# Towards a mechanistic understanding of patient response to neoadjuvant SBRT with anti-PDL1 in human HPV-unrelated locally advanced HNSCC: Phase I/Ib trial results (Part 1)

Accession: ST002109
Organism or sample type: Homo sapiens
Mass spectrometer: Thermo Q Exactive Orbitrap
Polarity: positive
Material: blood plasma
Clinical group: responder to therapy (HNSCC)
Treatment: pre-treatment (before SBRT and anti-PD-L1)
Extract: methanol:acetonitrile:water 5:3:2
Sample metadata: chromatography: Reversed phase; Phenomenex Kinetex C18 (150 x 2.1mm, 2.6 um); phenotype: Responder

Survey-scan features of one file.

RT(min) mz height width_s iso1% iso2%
0.60 700.355 1.9e5 1 - -
0.60 816.842 1.6e5 2 - -
0.60 809.822 1.5e5 1 - -
0.60 884.829 1.4e5 1 - -
0.60 101.004 1.4e5 4 - -
0.60 508.858 1.3e5 2 - -
0.60 934.801 1.1e5 2 - -
0.60 707.167 8.0e4 3 - -
0.61 597.873 2.3e5 2 - -
0.61 768.342 2.2e5 1 - -
0.61 734.349 1.7e5 2 47 -
0.61 802.336 1.7e5 1 - -
0.61 440.870 1.7e5 2 - -
0.61 836.330 1.6e5 1 - -
0.61 666.362 1.5e5 1 - -
0.61 843.815 1.4e5 2 - -
0.61 741.833 1.2e5 1 - -
0.61 775.828 1.7e5 2 - -
0.61 746.889 1.6e5 2 - -
0.61 259.064 1.5e5 2 - -
0.61 678.901 1.5e5 2 - -
0.61 904.317 1.5e5 1 - -
0.61 139.497 1.4e5 3 - -
0.61 427.067 1.3e5 3 - -
0.61 195.099 1.2e5 4 - -
0.61 758.868 1.2e5 2 - -
0.61 814.875 1.1e5 1 - -
0.61 826.856 9.0e4 1 - -
0.61 882.862 8.5e4 2 - -
0.61 209.115 7.1e4 3 - -
0.62 301.141 3.4e5 4 21 -
0.62 196.118 3.3e5 1 - -
0.62 560.131 3.2e5 5 - -
0.62 608.868 2.7e5 1 - -
0.62 406.952 2.7e5 3 - -
0.62 188.176 2.6e5 2 - -
0.62 542.927 2.5e5 3 - -
0.62 610.914 2.4e5 2 - -
0.62 268.961 2.3e5 3 - -
0.62 575.105 2.2e5 4 46 -
0.62 170.092 2.2e5 3 - -
0.62 313.035 2.1e5 3 - -
0.62 601.383 2.0e5 1 - -
0.62 561.128 2.0e5 3 - -
0.62 745.344 1.9e5 2 - -
0.62 161.128 1.8e5 3 - -
0.62 82.027 1.7e5 4 - -
0.62 501.086 1.4e5 2 - -
0.62 463.026 1.4e5 2 - -
0.62 284.995 1.4e5 5 - -
0.62 395.039 1.3e5 2 - -
0.62 135.053 1.1e5 4 - -
0.62 187.013 1.1e5 3 - -
0.62 137.010 1.1e5 4 - -
0.62 202.990 1.1e5 4 - -
0.62 176.936 1.1e5 2 - -
0.62 255.120 9.1e4 3 - -
0.62 599.000 7.5e4 1 - -
0.62 381.023 6.5e4 2 - -
0.62 901.810 3.2e5 1 - -
0.62 474.940 3.1e5 3 - -
0.62 595.914 2.7e5 1 - -
0.62 527.927 2.7e5 2 - -
0.62 199.990 2.7e5 2 - -
0.62 633.149 2.7e5 5 61 57
0.62 258.899 2.2e5 2 - -
0.62 734.938 1.9e5 2 - -
0.62 649.123 1.7e5 3 - -
0.62 338.965 1.6e5 3 - -
0.62 108.949 1.6e5 1 - -
0.62 122.925 1.5e5 1 - -
0.62 263.056 1.2e5 3 - -
0.62 336.015 1.2e5 2 - -
0.62 189.134 1.1e5 2 - -
0.62 306.977 1.0e5 3 - -
0.62 181.083 9.1e4 2 - -
0.62 652.850 7.8e4 1 - -
0.63 598.964 2.9e5 1 - -
0.63 391.952 2.7e5 2 - -
0.63 473.955 2.1e5 1 - -
0.63 323.965 1.7e5 1 - -
0.63 280.092 1.5e5 2 - -
0.63 240.967 2.9e5 1 - -
0.63 234.894 2.9e5 1 - -
0.63 286.907 2.8e5 2 - -
0.63 221.024 1.9e5 1 - -
0.64 116.993 2.9e5 2 - -
0.64 384.973 2.5e5 1 - -
0.64 293.022 2.5e5 1 - -
0.64 207.014 2.1e5 2 - -
0.64 150.932 2.1e5 2 - -
0.64 241.008 1.8e5 1 - -
0.64 245.949 1.6e5 1 - -
0.64 202.006 1.2e5 1 - -
0.64 298.052 1.1e5 5 - -
0.64 237.973 9.6e4 1 - -
0.64 222.972 3.1e5 1 - -
0.64 155.043 3.0e5 4 - -
0.64 98.513 3.0e5 2 - -
0.64 200.044 2.9e5 1 - -
0.64 133.061 2.9e5 4 - -
0.64 330.995 2.7e5 1 - -
0.64 106.087 2.7e5 1 - -
0.64 175.058 2.7e5 1 - -
0.64 501.030 2.6e5 2 - -
0.64 271.963 2.2e5 1 - -
0.64 250.996 2.1e5 1 - -
0.64 365.105 2.1e5 3 - -
0.64 139.531 2.0e5 1 - -
0.64 380.922 1.9e5 3 - -
0.64 298.101 1.8e5 2 - -
0.64 98.919 1.3e5 3 - -
0.64 320.082 1.2e5 2 - -
0.65 276.119 3.1e5 3 - -
0.65 200.859 2.9e5 3 - -
0.65 89.507 1.2e5 2 - -
0.65 99.044 1.1e5 2 - -
0.65 374.734 1.1e5 2 - -
0.65 117.068 3.2e5 1 - -
0.65 141.066 2.2e5 2 - -
0.66 394.073 3.3e5 1 - -
0.66 241.154 3.1e5 1 - -
0.66 137.987 3.1e5 1 - -
0.66 188.128 3.0e5 1 - -
0.66 210.050 3.0e5 2 - -
0.66 154.047 2.9e5 1 - -
0.66 124.039 2.8e5 2 - -
0.66 284.003 2.7e5 1 - -
0.66 173.042 2.5e5 1 - -
0.66 145.099 2.5e5 1 - -
0.66 85.029 2.5e5 2 - -
0.66 69.071 2.4e5 1 - -
0.66 170.062 2.4e5 4 - -
0.66 195.024 2.3e5 1 - -
0.66 231.084 2.2e5 1 - -
0.66 170.042 2.2e5 2 - -
0.66 80.050 2.2e5 2 - -
0.66 214.051 2.2e5 2 - -
0.66 119.084 2.1e5 1 - -
0.66 181.009 2.1e5 2 - -
0.66 178.134 2.1e5 2 - -
0.66 141.959 2.0e5 3 - -
0.66 237.034 1.9e5 2 - -
0.66 235.079 1.9e5 2 - -
0.66 263.013 1.9e5 5 - -
0.66 100.113 1.8e5 2 - -
0.66 157.097 1.7e5 1 - -
0.66 215.052 1.7e5 1 - -
0.66 113.035 1.5e5 6 - -
0.66 110.072 1.3e5 6 - -
0.66 88.040 1.2e5 26 - -
0.66 224.128 1.1e5 2 - -
0.66 186.018 1.1e5 2 - -
0.66 121.065 9.3e4 2 - -
0.66 146.081 3.1e5 7 - -
0.66 128.071 2.9e5 69 - -
0.66 265.023 2.9e5 3 - -
0.66 209.092 2.5e5 2 - -
0.66 97.534 2.2e5 2 - -
0.66 176.029 1.7e5 3 - -
0.66 310.976 1.7e5 2 - -
0.66 249.061 1.2e5 2 - -
0.66 332.958 1.2e5 2 - -
0.66 149.060 1.1e5 2 - -
0.66 219.047 8.2e4 3 - -
0.67 658.740 2.7e5 2 - -
0.67 232.154 2.5e5 2 - -
0.67 158.003 2.2e5 2 - -
0.67 162.058 1.5e5 2 - -
0.67 157.083 1.5e5 3 - -
0.67 239.149 1.5e5 3 - -
0.67 122.547 1.4e5 2 - -
0.67 158.012 1.3e5 2 - -
0.67 316.776 1.1e5 3 - -
0.67 171.552 7.2e4 2 - -
0.68 729.839 3.4e5 1 - -
0.68 727.835 2.8e5 1 - -
0.68 258.865 2.8e5 2 - -
0.68 380.970 2.7e5 2 - -
0.68 280.847 2.0e5 2 - -
0.68 172.956 1.8e5 10 - -
0.68 139.018 1.4e5 2 - -
0.68 171.076 1.3e5 5 - -
0.68 310.999 1.2e5 2 - -
0.68 255.232 1.1e5 66 - -
0.68 731.854 9.2e4 1 - -
0.68 121.975 9.0e4 4 - -
0.68 111.021 8.8e4 3 - -
0.68 202.904 8.5e4 2 - -
0.68 314.950 8.4e4 1 - -
0.68 200.907 2.7e5 2 - -
0.68 224.885 2.3e5 2 - -
0.68 183.975 2.1e5 2 - -
0.68 181.071 2.1e5 8 - -
0.68 180.087 2.0e5 4 - -
0.68 124.938 2.0e5 3 - -
0.68 115.039 1.9e5 68 - -
0.68 260.862 1.9e5 2 - -
0.68 180.904 1.8e5 2 - -
0.68 120.966 1.5e5 5 - -
0.68 282.844 1.5e5 1 - -
0.68 284.888 1.4e5 1 - -
0.68 134.039 1.3e5 5 - -
0.68 84.058 1.2e5 8 - -
0.68 320.865 1.2e5 1 - -
0.68 312.953 1.2e5 1 - -
0.68 646.802 1.2e5 2 - -
0.68 360.967 1.1e5 2 - -
0.68 158.154 6.7e4 11 - -
0.69 126.895 1.9e5 4 - -
0.69 81.018 1.1e5 8 - -
0.69 103.051 1.0e5 64 - -
0.69 584.205 5.2e4 2 - -
0.70 171.149 2.2e5 11 - -
0.70 445.120 2.0e5 36 - -
0.70 673.850 1.9e5 2 - -
0.70 124.897 1.8e5 5 - -
0.70 97.077 1.7e5 9 - -
0.70 163.060 1.5e5 9 - -
0.70 129.055 1.4e5 5 - -
0.70 582.207 1.2e5 4 - -
0.70 152.071 1.2e5 32 - -
0.70 519.138 1.1e5 11 - -
0.70 687.865 1.0e5 2 - -
0.70 508.188 9.5e4 5 - -
0.70 142.086 8.0e4 13 - -
0.70 178.993 6.7e4 2 - -
0.70 656.225 6.5e4 4 - -
0.70 158.981 6.3e4 5 - -
0.70 240.180 6.0e4 3 - -
0.70 181.999 5.7e4 2 - -
0.70 382.865 5.1e4 3 - -
0.70 594.158 4.1e4 7 - -
0.70 144.982 3.8e4 8 - -
0.70 170.958 3.7e4 4 - -
0.70 200.128 3.5e4 7 - -
0.70 521.136 3.1e4 3 - -
0.70 150.091 3.0e4 5 - -
0.70 174.128 2.9e4 6 - -
0.70 131.010 2.1e5 5 - -
0.70 84.056 1.9e5 14 - -
0.70 156.984 1.8e5 5 - -
0.70 218.984 1.2e5 6 - -
0.70 201.984 1.1e5 5 - -
0.70 125.071 1.0e5 68 - -
0.70 198.010 9.7e4 4 - -
0.70 112.076 7.6e4 62 - -
0.70 199.180 7.1e4 9 - -
0.70 127.075 6.5e4 3 - -
0.70 261.037 5.6e4 3 - -
0.70 122.060 5.2e4 31 - -
0.70 183.996 4.9e4 5 - -
0.70 228.232 4.8e4 9 - -
0.70 374.097 4.7e4 6 - -
0.70 427.095 3.7e4 2 - -
0.70 200.008 3.7e4 3 - -
0.70 196.126 3.3e4 6 - -
0.71 75.045 5.0e4 9 - -
0.71 73.029 3.4e4 6 - -
0.71 85.048 3.3e4 5 - -
0.72 154.086 1.1e5 23 - -
0.72 125.082 8.1e4 9 - -
0.72 182.104 5.7e4 3 - -
0.72 151.112 4.5e4 61 - -
0.72 595.135 3.6e4 6 - -
0.72 141.014 3.5e4 3 - -
0.72 185.153 3.2e4 7 - -
0.72 174.995 3.0e4 4 - -
0.72 177.958 2.6e4 2 - -
0.73 100.040 7.0e4 15 - -
0.73 269.107 4.3e4 5 - -
0.73 201.073 4.0e4 3 - -
0.73 162.034 2.8e4 3 - -
0.73 229.907 2.7e4 3 - -
0.73 356.957 2.6e4 3 - -
0.73 143.081 2.5e4 5 - -
0.74 188.035 3.4e4 2 - -
0.74 85.040 3.3e4 7 - -
0.74 138.066 3.0e4 4 - -
0.74 187.071 2.9e4 5 - -
0.74 223.988 2.8e4 3 - -
0.74 195.968 2.5e4 2 - -
0.74 113.071 2.9e5 64 - -
0.74 90.092 1.4e5 14 - -
0.74 446.120 7.4e4 25 - -
0.74 168.961 5.6e4 6 - -
0.74 137.065 5.6e4 51 - -
0.74 80.025 5.6e4 8 - -
0.74 148.023 4.5e4 4 - -
0.74 112.062 4.4e4 5 - -
0.74 177.102 4.4e4 6 - -
0.74 120.024 3.7e4 2 - -
0.74 150.038 3.3e4 3 - -
0.74 199.133 3.2e4 6 - -
0.74 107.071 2.9e4 6 - -
0.74 100.022 2.9e4 3 - -
0.75 165.031 1.7e5 69 - -
0.75 108.045 7.7e4 66 - -
0.75 174.149 7.1e4 62 - -
0.75 224.067 5.7e4 61 - -
0.75 200.972 4.5e4 7 - -
0.75 482.153 3.1e4 3 - -
0.75 116.011 2.6e4 3 - -
0.75 668.176 2.6e4 2 - -
0.75 140.082 2.5e4 2 - -
0.77 207.925 2.6e4 2 - -
0.77 172.977 1.7e5 4 - -
0.77 128.951 9.6e4 4 - -
0.77 115.076 7.6e4 62 - -
0.77 129.046 7.6e4 60 - -
0.77 214.003 6.3e4 3 - -
0.77 203.975 5.4e4 3 - -
0.77 189.959 4.0e4 3 - -
0.77 128.062 3.1e4 5 - -
0.77 315.079 2.7e4 2 - -
0.77 253.216 2.4e4 2 - -
0.78 129.055 1.4e5 29 - -
0.78 313.948 1.0e5 3 - -
0.78 379.899 9.4e4 4 - -
0.78 137.987 5.7e4 7 - -
0.78 332.206 5.1e4 4 - -
0.78 169.977 4.9e4 4 - -
0.78 174.953 4.9e4 6 - -
0.78 319.896 4.3e4 2 - -
0.78 235.003 3.8e4 4 - -
0.78 127.979 3.8e4 3 - -
0.78 142.123 3.3e4 7 - -
0.78 221.117 2.9e4 3 - -
0.78 320.953 2.8e4 2 - -
0.78 521.136 2.4e4 2 - -
0.79 298.949 1.8e5 3 - -
0.79 232.953 1.3e5 3 - -
0.79 434.169 7.0e4 4 - -
0.79 279.927 6.8e4 3 - -
0.79 277.972 6.2e4 3 - -
0.79 263.911 6.0e4 2 - -
0.79 304.938 4.9e4 3 - -
0.79 180.102 2.9e4 6 - -
0.79 299.933 1.4e5 3 - -
0.79 233.982 1.2e5 3 - -
0.79 276.986 7.0e4 2 - -
0.79 334.925 5.5e4 2 - -
0.79 300.946 5.2e4 2 - -
0.79 584.204 3.5e4 3 - -
0.79 187.133 2.8e4 5 - -
0.80 99.045 1.7e5 62 - -
0.80 332.977 1.7e5 3 - -
0.80 335.977 1.6e5 3 - -
0.80 272.007 1.0e5 3 - -
0.80 317.899 7.6e4 4 - -
0.80 324.217 5.9e4 9 - -
0.80 209.937 5.6e4 2 - -
0.80 321.998 5.0e4 2 - -
0.80 360.150 5.0e4 3 - -
0.80 336.922 4.6e4 2 - -
0.80 301.930 4.1e4 2 - -
0.80 169.061 3.6e4 5 - -
0.80 323.977 3.4e4 2 - -
0.80 97.065 3.3e4 7 - -
0.80 194.081 3.0e4 6 - -
0.80 429.025 2.5e5 2 - -
0.80 240.987 1.4e5 3 - -
0.80 264.180 5.5e4 8 - -
0.80 667.175 5.0e4 19 - -
0.80 235.133 3.8e4 11 - -
0.80 225.184 3.1e4 5 - -
0.80 179.106 2.6e4 5 - -
0.81 495.931 2.6e5 2 - -
0.81 201.956 2.0e5 4 - -
0.81 490.975 1.9e5 2 - -
0.81 459.954 1.8e5 3 - -
0.81 535.949 1.8e5 3 - -
0.81 497.928 1.1e5 1 - -
0.81 537.148 9.9e4 12 - -
0.81 225.043 8.7e4 3 - -
0.81 593.157 8.3e4 15 - -
0.81 509.926 8.3e4 2 - -
0.81 703.213 7.9e4 32 - -
0.81 281.008 7.0e4 5 - -
0.81 471.954 6.8e4 2 - -
0.81 139.112 6.8e4 11 - -
0.81 538.147 6.5e4 18 - -
0.81 492.972 6.4e4 1 - -
0.81 72.045 6.3e4 61 - -
0.81 517.898 5.6e4 3 - -
0.81 149.026 5.4e4 2 - -
0.81 100.051 5.3e4 35 - -
0.81 180.065 5.1e4 9 - -
0.81 224.128 4.8e4 3 - -
0.81 539.146 4.7e4 8 - -
0.81 684.201 4.7e4 3 - -
0.81 123.117 4.5e4 10 - -
0.81 172.206 3.8e4 6 - -
0.81 197.117 2.8e4 5 - -
0.81 166.053 3.1e5 7 - -
0.81 439.977 2.6e5 4 - -
0.81 117.102 1.1e5 6 - -
0.81 481.157 6.4e4 32 - -
0.81 201.148 4.0e4 14 - -
0.81 611.165 3.1e4 7 - -
